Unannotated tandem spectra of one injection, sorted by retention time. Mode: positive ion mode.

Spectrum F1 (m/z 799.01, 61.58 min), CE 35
m/z,Int.
405.96,79
667.62,48
713.55,75
745.63,59
763.57,43
774.76,60
777.94,45
779.02,71
781.52,100
786.28,57

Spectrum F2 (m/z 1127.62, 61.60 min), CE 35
m/z,Int.
481.28,1
495.44,2
583.37,1
594.57,2
627.40,5
655.41,2
693.49,2
867.57,4
885.91,1
889.62,5
952.72,1
968.62,11
970.68,16
996.64,8
998.82,5
1014.63,100
1015.73,1
1083.68,88
1084.74,2
1109.67,19

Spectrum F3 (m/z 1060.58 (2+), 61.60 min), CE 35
m/z,Int.
908.58,5
925.44,10
1029.67,6
1042.86,9
1177.55,6
1195.70,11
1862.85,17
1901.25,7
1931.85,7
1942.41,100
1943.79,11
1950.30,8
1951.17,5
1952.54,7
1968.47,8
1979.81,34
1983.04,7
1988.10,22
1989.17,10
1990.83,5
1994.48,10
1998.41,37

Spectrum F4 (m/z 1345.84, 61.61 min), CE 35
m/z,Int.
522.41,6
666.43,5
694.37,6
724.64,7
823.21,7
876.62,7
904.72,5
906.44,7
936.42,10
989.66,9
1017.56,8
1116.81,6
1130.95,7
1187.72,8
1215.76,17
1229.73,19
1246.71,6
1300.92,65
1303.92,17
1317.86,100
1328.12,14
1328.93,53

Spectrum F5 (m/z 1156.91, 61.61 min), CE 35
m/z,Int.
654.65,7
761.77,17
768.13,5
800.38,6
888.28,14
926.37,13
931.44,24
969.60,43
1006.28,79
1014.74,27
1015.74,23
1026.35,15
1059.51,23
1065.89,15
1084.51,100
1095.84,22
1106.73,20
1127.92,27
1134.25,16
1138.73,35
1139.69,39

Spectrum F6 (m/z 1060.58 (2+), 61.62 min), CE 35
m/z,Int.
1018.36,8
1049.16,8
1190.36,8
1192.74,9
1195.90,9
1201.53,14
1239.19,11
1764.72,12
1802.59,37
1836.21,11
1859.04,9
1861.06,10
1905.82,93
1927.14,12
1950.34,8
1957.54,9
1965.02,100
1983.90,23
1984.55,12
1985.32,20
1987.19,24
1990.21,11

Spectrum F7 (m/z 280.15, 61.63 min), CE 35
m/z,Int.
131.96,2
166.07,2
234.08,100
262.05,85

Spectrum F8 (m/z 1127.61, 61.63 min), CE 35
m/z,Int.
495.46,2
594.43,2
627.40,4
655.51,2
677.97,2
693.72,1
867.49,1
889.68,5
890.65,1
924.58,3
952.46,2
968.57,9
969.98,2
970.68,14
972.86,3
996.53,7
998.73,6
1014.62,96
1081.68,1
1083.68,100
1084.39,2
1109.71,26

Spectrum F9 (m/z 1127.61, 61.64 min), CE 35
m/z,Int.
495.28,3
594.47,5
627.38,5
693.51,3
823.53,3
867.65,2
889.81,2
890.69,3
968.81,12
969.95,10
970.79,18
971.54,7
996.64,5
998.70,3
999.89,3
1014.63,95
1015.62,72
1083.70,100
1084.77,63
1101.44,3
1109.67,20
1110.45,11

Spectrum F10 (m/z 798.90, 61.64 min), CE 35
m/z,Int.
406.00,64
745.21,87
769.20,52
771.51,43
779.77,58
780.54,51
783.33,43
784.63,100

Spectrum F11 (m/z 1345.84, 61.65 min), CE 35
m/z,Int.
724.37,7
807.62,8
823.50,7
863.76,7
876.69,7
904.68,7
936.63,11
989.72,10
993.67,8
1017.49,6
1059.59,7
1088.91,6
1116.77,20
1187.89,11
1201.67,9
1215.88,10
1230.02,20
1300.83,59
1303.83,14
1317.90,100
1328.25,42
1328.94,54

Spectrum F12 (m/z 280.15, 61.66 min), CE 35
m/z,Int.
132.08,2
166.05,2
234.06,100
262.00,94

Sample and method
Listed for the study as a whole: food metagenome, blank sample
Instrument: LTQ-FT (Thermo Fisher Scientific)
Sample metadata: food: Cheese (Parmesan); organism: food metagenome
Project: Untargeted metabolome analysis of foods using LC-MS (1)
